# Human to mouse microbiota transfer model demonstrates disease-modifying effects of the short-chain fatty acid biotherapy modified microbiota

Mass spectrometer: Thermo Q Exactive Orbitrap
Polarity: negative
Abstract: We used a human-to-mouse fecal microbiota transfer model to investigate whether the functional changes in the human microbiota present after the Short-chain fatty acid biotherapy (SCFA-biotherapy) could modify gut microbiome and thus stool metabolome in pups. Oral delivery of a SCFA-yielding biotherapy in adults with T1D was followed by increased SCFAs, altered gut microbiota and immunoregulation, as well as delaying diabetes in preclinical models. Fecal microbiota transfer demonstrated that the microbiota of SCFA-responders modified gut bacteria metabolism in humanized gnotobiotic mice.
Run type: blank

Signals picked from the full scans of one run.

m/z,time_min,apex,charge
411.8375,14.77,7.9e4,-
550.7882,14.77,6.6e4,-
528.7965,14.77,6.1e4,-
288.1564,14.77,5.4e4,-
373.8731,14.77,4.3e4,-
561.7824,14.77,4.1e4,-
225.7958,14.77,3.4e4,-
490.8209,14.79,4.2e4,-
718.7357,14.79,3.8e4,-
140.0352,14.79,3.5e4,-
214.9254,14.79,3.5e4,-
679.7518,14.79,3.3e4,-
433.8270,14.80,5.8e4,-
228.9142,14.80,4.4e4,-
581.7779,14.80,4.3e4,-
254.9256,14.80,4.2e4,-
100.9784,14.80,3.7e4,-
191.0559,14.80,3.4e4,-
712.7357,14.80,3.1e4,-
346.8755,14.82,9.7e4,-
412.8494,14.82,8.4e4,-
100.9968,14.82,3.6e4,-
621.7567,14.82,3.2e4,-
304.9203,14.82,3.2e4,-
319.8765,14.84,4.8e4,-
695.7290,14.84,3.4e4,-
395.3497,14.84,3.1e4,-
620.7542,14.85,4.4e4,-
100.9922,14.85,4.3e4,-
468.8215,14.85,3.7e4,-
94.9868,14.85,3.0e4,-
309.3828,14.85,3.0e4,-
391.8402,14.87,8.2e4,-
684.7342,14.87,4.2e4,-
91.0220,14.87,3.3e4,-
127.0400,14.87,3.0e4,-
256.8895,14.88,7.5e4,-
543.8016,14.88,3.9e4,-
214.9338,14.88,3.2e4,-
388.8320,14.90,7.8e4,-
497.8046,14.90,7.1e4,-
174.9540,14.90,5.3e4,-
264.8993,14.92,7.5e4,-
252.8918,14.92,5.4e4,-
407.8560,14.92,4.2e4,-
362.3644,14.92,4.0e4,-
726.7173,14.92,3.0e4,-
405.8452,14.93,7.7e4,-
202.9186,14.93,7.0e4,-
317.8827,14.93,5.2e4,-
653.7424,14.93,3.3e4,-
164.0716,14.93,2.9e4,-
358.8551,14.95,8.8e4,-
600.7604,14.95,5.8e4,-
172.9767,14.95,4.5e4,-
706.7252,14.95,4.5e4,-
351.8676,14.95,3.8e4,-
567.7728,14.95,3.5e4,-
372.8573,14.97,9.5e4,-
299.8818,14.97,9.4e4,-
428.8236,14.97,9.1e4,-
455.8190,14.97,6.4e4,-
203.9289,14.97,3.6e4,-
159.0662,14.97,3.4e4,-
110.0246,14.97,3.2e4,-
338.8590,14.98,8.4e4,-
419.8249,14.98,6.8e4,-
154.9473,14.98,6.0e4,-
514.7913,14.98,5.2e4,-
558.7739,14.98,4.6e4,-
400.8415,14.98,4.3e4,-
198.9548,14.98,3.8e4,-
569.7698,14.98,3.2e4,-
614.7646,14.98,3.0e4,-
631.7513,14.98,2.9e4,-
298.8849,15.00,3.2e4,-
495.8004,15.00,3.2e4,-
525.7862,15.01,5.2e4,-
589.7653,15.01,3.9e4,-
611.7556,15.01,3.0e4,-
238.1084,15.01,3.0e4,-
484.7989,15.01,2.9e4,-
466.8155,15.01,2.9e4,-
508.8023,15.03,6.5e4,-
441.8144,15.03,5.0e4,-
586.7564,15.03,3.6e4,-
404.8074,15.03,3.2e4,-
118.9419,15.03,3.0e4,-
494.7966,15.04,8.5e4,-
285.8777,15.04,5.5e4,-
570.7783,15.04,3.9e4,-
661.7289,15.04,2.9e4,-
464.8191,15.06,7.8e4,-
465.8169,15.06,5.0e4,-
327.8629,15.06,4.4e4,-
224.9076,15.06,4.1e4,-
293.8647,15.06,3.9e4,-
461.8099,15.06,3.9e4,-
113.0356,15.06,3.0e4,-
138.0560,15.06,3.0e4,-
